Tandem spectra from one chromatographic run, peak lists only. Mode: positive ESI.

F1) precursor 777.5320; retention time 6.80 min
173.160	7
175.134	12
183.065	12
233.172	8
234.174	13
245.152	8
308.251	11
329.315	7
379.855	10
418.808	7
465.353	12
485.351	16
488.339	7
547.365	8
556.709	7
585.398	6
619.409	7
621.453	12
647.435	7
658.702	10
664.752	8
680.666	9
708.481	8
716.641	10
718.391	8
728.047	18
735.477	11
736.480	7
737.486	7
737.859	12
757.988	9
763.613	10
773.063	9
774.551	15
775.573	7
777.531	100

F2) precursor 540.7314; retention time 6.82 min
77.062	8
81.031	20
101.097	15
115.075	18
115.112	67
116.116	16
117.091	100
159.136	8
173.152	69
174.158	9
175.132	72
214.160	10
231.193	24
232.134	8
232.185	8
233.176	58
234.180	14
269.180	8
291.214	25
309.225	12
331.209	8
349.205	7
349.262	19
350.278	8
367.289	8
389.253	10
407.301	14
425.304	9
429.289	16
487.322	19

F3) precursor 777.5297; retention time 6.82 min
117.093	16
173.157	24
174.155	11
241.199	18
309.129	13
325.269	17
337.084	15
339.233	24
376.008	9
396.955	21
426.884	12
448.307	18
484.347	10
502.903	12
515.268	20
519.908	17
527.070	4
572.147	15
585.018	12
600.626	13
612.579	10
618.419	14
659.470	21
659.505	10
688.080	19
710.811	18
719.475	14
725.159	14
735.484	13
738.450	8
774.571	11
775.524	17
775.951	9
777.530	100

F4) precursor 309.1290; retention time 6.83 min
95.048	9
168.871	7
193.156	11
200.955	7
210.079	9
213.060	4
221.123	5
223.094	5
252.870	4
258.865	8
265.936	4
273.886	7
289.890	6
307.217	8
309.131	100

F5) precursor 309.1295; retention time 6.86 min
117.044	9
155.103	9
172.009	8
183.094	6
187.919	10
258.861	5
260.858	9
273.194	9
286.974	6
291.261	7
301.197	5
309.131	100

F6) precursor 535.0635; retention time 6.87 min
81.037	14
99.044	16
101.094	11
115.074	12
115.113	52
116.114	25
117.000	13
117.090	100
118.093	12
157.121	20
159.137	11
173.153	47
174.158	22
175.132	79
176.135	48
217.184	14
231.154	22
232.212	15
233.173	50
255.158	11
291.221	31
292.207	12
309.209	11
331.208	16
337.098	11
349.269	22
354.775	11
371.251	12
405.342	11
407.296	20
445.322	15
454.327	12
506.338	12
531.385	12
532.389	12
533.407	14

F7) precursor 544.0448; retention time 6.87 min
81.031	26
99.041	8
101.098	15
115.076	18
115.112	39
117.090	100
173.153	42
174.156	10
175.133	29
176.136	8
185.135	8
191.164	7
203.106	6
231.194	7
233.174	18
249.206	10
255.153	9
280.169	6
291.214	11
311.216	9
347.278	6
347.725	6
349.292	6
367.265	6
371.242	10
379.252	9
429.277	12
466.314	7
486.340	8
487.323	5

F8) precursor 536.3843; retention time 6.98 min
81.031	23
83.088	11
99.080	10
101.062	11
115.111	96
117.037	8
117.091	100
118.096	11
133.090	11
139.072	11
158.126	10
159.135	8
173.118	14
173.152	32
174.140	10
175.132	65
176.134	19
177.133	8
185.134	10
191.163	11
193.153	9
203.154	9
233.173	46
234.176	17
255.162	10
273.697	9
291.219	12
296.878	9
309.233	16
365.275	10
371.239	13
385.255	10
407.295	17
429.279	10
503.353	11
527.115	9

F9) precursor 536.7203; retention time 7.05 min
81.029	13
81.048	12
97.106	16
101.097	15
115.078	29
115.113	54
116.117	15
117.091	100
119.097	14
135.104	34
159.140	11
173.121	11
173.154	61
175.132	64
176.131	12
184.885	12
197.118	12
203.166	15
231.193	16
233.176	91
234.178	16
249.203	14
283.292	13
291.217	16
309.226	30
310.103	11
347.276	15
367.281	14
369.260	11
370.260	11
407.117	13
407.268	14
429.287	15
465.363	14
485.356	11
533.836	11

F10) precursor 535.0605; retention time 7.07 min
81.033	23
83.083	12
97.053	11
99.083	15
101.098	25
115.110	39
115.129	12
116.876	11
117.091	100
117.124	14
159.146	14
173.152	22
175.132	79
175.154	14
176.138	10
197.109	11
231.158	10
231.196	22
233.176	70
234.180	12
251.194	10
291.220	19
292.221	9
349.250	18
350.225	10
369.257	12
407.294	14
415.815	12
425.310	10
445.298	11
445.340	9
453.768	12
466.345	12
485.374	12
489.361	12
504.343	11

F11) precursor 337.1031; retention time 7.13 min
176.909	23
335.192	24
335.283	15
337.107	100

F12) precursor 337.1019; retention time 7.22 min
167.082	10
251.305	14
277.902	15
313.860	13
335.272	10
337.104	100

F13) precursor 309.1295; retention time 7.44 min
116.968	18
162.900	20
193.197	12
211.171	19
212.862	14
214.877	10
227.160	16
286.876	11
286.913	12
290.891	15
293.171	13
306.275	5
306.937	9
309.128	100

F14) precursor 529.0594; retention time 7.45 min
78.066	8
99.079	8
101.096	8
115.075	22
115.112	29
116.113	7
117.091	100
118.067	6
118.093	5
157.119	5
159.132	5
173.154	25
174.150	6
175.133	25
175.194	6
176.138	5
233.146	6
233.174	38
234.137	6
234.177	8
234.247	7
289.243	4
291.217	23
292.214	6
305.230	5
308.198	5
309.234	5
339.193	4
346.790	5
349.255	8
366.728	6
366.762	5
407.293	6
465.336	7
474.779	6
485.356	10

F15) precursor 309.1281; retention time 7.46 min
131.083	10
233.148	10
252.268	12
267.884	11
305.955	6
309.129	100

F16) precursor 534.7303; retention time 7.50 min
81.031	12
99.080	9
101.096	7
102.100	4
115.074	13
115.112	48
116.117	4
117.091	100
118.094	11
135.101	4
157.121	3
173.153	57
174.158	5
175.133	83
176.135	20
185.138	3
193.147	4
203.163	10
204.151	6
231.194	9
232.196	3
233.175	47
234.177	11
235.172	4
251.186	4
291.218	21
311.228	4
349.262	7
350.311	4
367.279	4
369.261	5
407.304	3
425.311	6
429.284	4
445.313	4
466.347	4

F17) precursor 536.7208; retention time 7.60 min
77.060	4
81.031	7
99.080	9
101.094	7
115.076	11
115.111	38
116.988	4
117.091	100
118.095	15
135.099	8
157.120	8
173.152	48
174.153	5
175.104	15
175.132	76
176.138	11
204.151	5
215.143	5
231.192	7
233.175	58
234.179	10
251.189	6
252.205	7
262.708	5
290.212	4
291.217	12
307.253	6
330.234	5
332.217	5
349.261	8
367.270	7
369.265	6
407.306	12
408.301	5
463.358	5
465.346	7

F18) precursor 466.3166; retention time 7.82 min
81.035	16
99.080	20
215.883	13
254.881	10
376.004	10
387.235	17
445.735	15
466.320	100

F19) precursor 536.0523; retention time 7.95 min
81.033	5
87.043	5
97.099	5
99.078	8
101.095	13
115.076	28
115.111	35
117.061	6
117.090	100
118.093	12
159.134	5
173.118	6
173.152	41
174.099	5
174.157	9
174.880	5
175.132	40
175.204	5
185.139	6
215.163	5
231.196	9
233.174	38
255.157	5
289.235	6
291.215	25
291.267	5
309.237	6
311.222	5
367.272	7
370.263	5
371.236	6
387.270	7
407.296	6
408.302	5
425.306	5
483.344	7

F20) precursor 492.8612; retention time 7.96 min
81.023	26
97.097	40
115.111	95
117.091	40
173.151	100
174.149	26
175.133	44
185.131	31
214.104	25
214.154	38
215.157	32
231.198	57
233.172	63
243.178	27
249.213	30
272.197	25
280.937	26
307.247	32
371.233	25
372.239	24
400.836	23
409.397	25
429.285	33
430.300	27
450.721	23
483.329	23
487.309	24

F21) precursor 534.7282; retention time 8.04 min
81.031	13
99.083	10
101.096	17
115.076	17
115.111	55
116.087	9
117.007	6
117.091	100
118.094	14
159.137	8
173.123	8
173.154	23
174.142	8
175.089	8
175.132	98
176.136	31
177.137	7
185.129	7
186.121	7
212.174	8
219.178	7
219.208	7
231.158	13
231.192	11
233.174	41
234.175	12
249.206	8
251.200	7
289.238	10
291.221	13
309.228	7
310.229	7
313.197	8
349.255	33
387.234	10
483.374	7

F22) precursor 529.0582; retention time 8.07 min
79.017	21
99.074	24
101.099	19
114.921	20
115.074	26
115.113	36
115.132	20
117.090	100
173.152	36
174.147	13
174.997	19
175.132	39
176.139	26
177.108	20
186.889	26
194.121	21
215.161	14
231.202	20
233.175	55
234.180	11
251.182	18
291.225	23
291.272	18
307.238	11
344.798	10
347.239	14
348.272	12
349.261	34
365.288	14
407.302	13
443.153	11
465.336	14
502.885	11
513.760	11
523.397	19
523.825	15

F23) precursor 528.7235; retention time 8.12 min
99.082	26
100.081	23
115.076	25
115.111	46
117.091	100
118.093	25
133.081	26
135.102	20
159.135	17
172.846	11
173.134	26
174.155	22
175.132	61
184.885	21
204.155	27
231.197	39
232.200	17
233.175	52
234.180	20
291.212	23
292.220	19
305.094	29
308.254	19
314.993	16
338.917	17
349.257	14
351.284	13
366.148	21
438.482	11
465.336	16
466.316	12
511.793	10
523.378	14
525.359	22
525.851	65
526.375	13

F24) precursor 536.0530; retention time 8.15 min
81.031	11
83.090	15
99.079	10
101.095	19
115.074	13
115.110	66
117.090	100
135.099	10
139.070	15
157.125	10
159.142	11
173.156	62
175.132	86
176.137	14
177.150	14
189.147	10
215.146	27
231.173	10
233.173	60
234.175	16
247.180	11
251.184	14
255.155	13
282.234	12
289.239	19
291.218	34
308.171	12
367.155	11
368.267	10
385.246	12
389.295	10
390.256	10
426.333	12
429.274	11
517.531	15
530.846	15

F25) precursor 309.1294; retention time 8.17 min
82.945	13
270.279	14
309.128	100

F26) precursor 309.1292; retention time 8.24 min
126.046	13
200.856	5
212.856	8
225.147	6
247.067	6
250.844	8
263.172	14
304.865	9
309.131	100

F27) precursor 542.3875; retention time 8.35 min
81.031	33
82.032	8
98.109	9
115.111	100
116.115	8
117.091	51
118.093	22
135.103	8
157.120	12
159.137	9
173.111	8
173.153	95
175.132	48
175.160	10
176.136	13
185.130	9
193.143	11
231.196	26
233.175	29
243.184	11
249.206	15
289.238	14
291.219	12
301.219	9
307.251	9
309.222	17
330.235	9
350.269	10
369.265	9
371.240	14
407.294	10
425.308	12
430.277	12
485.359	11
487.321	10
488.339	9

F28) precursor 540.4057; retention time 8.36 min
81.032	46
87.044	15
99.086	12
115.111	71
116.113	14
117.091	89
118.094	21
135.102	23
172.219	15
173.155	100
175.133	52
176.136	17
214.152	14
231.198	42
233.177	58
234.167	15
251.187	22
255.154	18
269.720	13
272.192	14
289.196	14
290.182	12
291.194	12
291.223	15
347.282	19
349.257	16
350.255	12
369.265	25
371.249	21
387.236	12
387.283	16
428.310	13
430.323	15
483.358	19
538.448	12

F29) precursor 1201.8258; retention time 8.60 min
116.117	10
331.214	13
338.341	14
436.223	4
842.597	9
844.084	14
861.565	18
960.670	13
979.370	6
1139.489	15
1142.766	11
1166.204	10
1170.282	5
1182.001	7
1195.479	5
1197.966	7
1198.463	9
1199.456	18
1199.656	13
1199.756	16
1199.775	17
1199.855	100
1199.927	14
1200.028	7

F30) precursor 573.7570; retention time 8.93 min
81.031	16
99.081	15
101.095	10
108.085	6
115.077	18
115.111	28
116.114	8
117.091	79
117.116	6
118.094	17
119.095	7
135.101	7
157.125	9
173.154	48
174.155	13
174.176	7
175.133	100
176.137	17
177.135	7
193.142	9
214.158	8
231.195	11
233.175	75
234.187	11
289.239	8
291.214	16
307.247	11
349.260	9
367.269	6
368.273	6
389.253	9
429.277	10
462.322	7
465.348	8
570.384	6
570.741	9

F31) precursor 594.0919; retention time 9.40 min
77.078	21
81.048	20
85.081	22
99.100	23
101.112	38
115.077	16
115.096	39
115.134	96
117.111	100
135.123	52
157.142	20
173.184	70
174.194	18
175.162	93
176.181	21
186.158	20
191.199	16
231.235	28
233.214	96
255.200	24
289.293	25
290.249	17
291.266	49
298.794	23
307.323	16
309.383	17
320.791	23
349.317	23
369.331	17
390.324	17
405.398	17
407.370	23
422.431	19
485.430	23
505.420	20
544.511	17

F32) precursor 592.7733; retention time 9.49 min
113.102	17
115.101	49
115.138	34
117.116	100
118.120	15
136.059	11
153.152	11
159.171	16
173.161	13
173.191	48
174.201	11
175.171	81
176.176	12
193.185	11
197.164	11
214.196	18
231.243	12
232.249	12
233.226	81
233.253	10
271.244	10
291.276	22
349.335	21
407.385	29
408.384	13
422.455	16
427.390	13
429.370	15
430.376	14
447.396	12
465.454	12
466.454	12
483.453	17
486.458	11
488.448	11
589.540	11

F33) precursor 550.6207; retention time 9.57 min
115.147	100
291.938	47
420.262	20
548.476	47

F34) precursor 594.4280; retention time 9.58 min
101.083	11
101.125	11
115.109	30
115.143	30
116.114	10
116.133	12
116.147	11
117.124	63
118.128	12
119.086	10
159.179	12
173.170	13
173.197	100
175.180	44
175.215	14
176.175	11
185.184	10
193.189	9
203.227	13
215.219	10
231.255	13
233.208	11
233.239	25
234.240	12
244.236	9
255.217	14
289.313	11
291.289	24
307.324	11
365.329	9
407.423	10
465.456	11
480.496	11
488.462	14
503.467	11
523.510	10

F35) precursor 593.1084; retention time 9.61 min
81.055	15
87.069	12
99.114	12
101.126	14
115.106	12
115.124	16
117.081	10
117.123	100
118.131	11
131.141	13
159.117	11
173.199	30
174.206	20
175.181	52
175.792	15
176.186	10
215.230	11
233.240	38
249.272	12
255.228	11
257.286	10
261.788	15
291.297	36
292.307	10
307.330	12
310.331	10
311.289	14
326.346	13
349.352	11
349.400	15
367.323	13
389.361	15
407.408	9
429.399	24
484.496	12
548.544	10

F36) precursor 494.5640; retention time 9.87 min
479.546	100

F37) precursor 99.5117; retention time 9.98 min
76.938	72
79.006	72
79.022	91
88.012	64
88.026	83
89.002	70
94.947	34
97.014	100
97.031	77

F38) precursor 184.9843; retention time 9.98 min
74.946	11
84.962	13
98.968	23
100.973	8
101.008	8
114.963	48
114.983	13
115.970	35
116.960	33
116.979	61
117.966	12
117.988	17
118.973	8
125.994	9
128.968	8
132.975	52
133.983	29
134.970	8
139.995	16
141.004	35
143.968	44
144.007	8
144.045	8
145.961	11
148.972	11
150.987	26
151.043	8
161.978	100
162.015	10
163.975	28
171.987	17
173.992	8
179.991	80
180.031	8
180.997	17
181.985	39

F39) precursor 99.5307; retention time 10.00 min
79.018	42
82.021	25
86.991	15
88.001	18
88.023	100
88.060	9
90.950	12
91.027	26
92.942	9
94.941	16
97.009	37
97.029	68

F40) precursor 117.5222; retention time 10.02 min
99.004	100
100.025	89
100.986	39
101.024	82
114.959	86
115.967	79

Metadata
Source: Homo sapiens
Mass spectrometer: maXis
Material: skin swab, chest
Clinical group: healthy
Time: Week 4
Method: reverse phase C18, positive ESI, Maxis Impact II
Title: Lululemon clothes study
Repository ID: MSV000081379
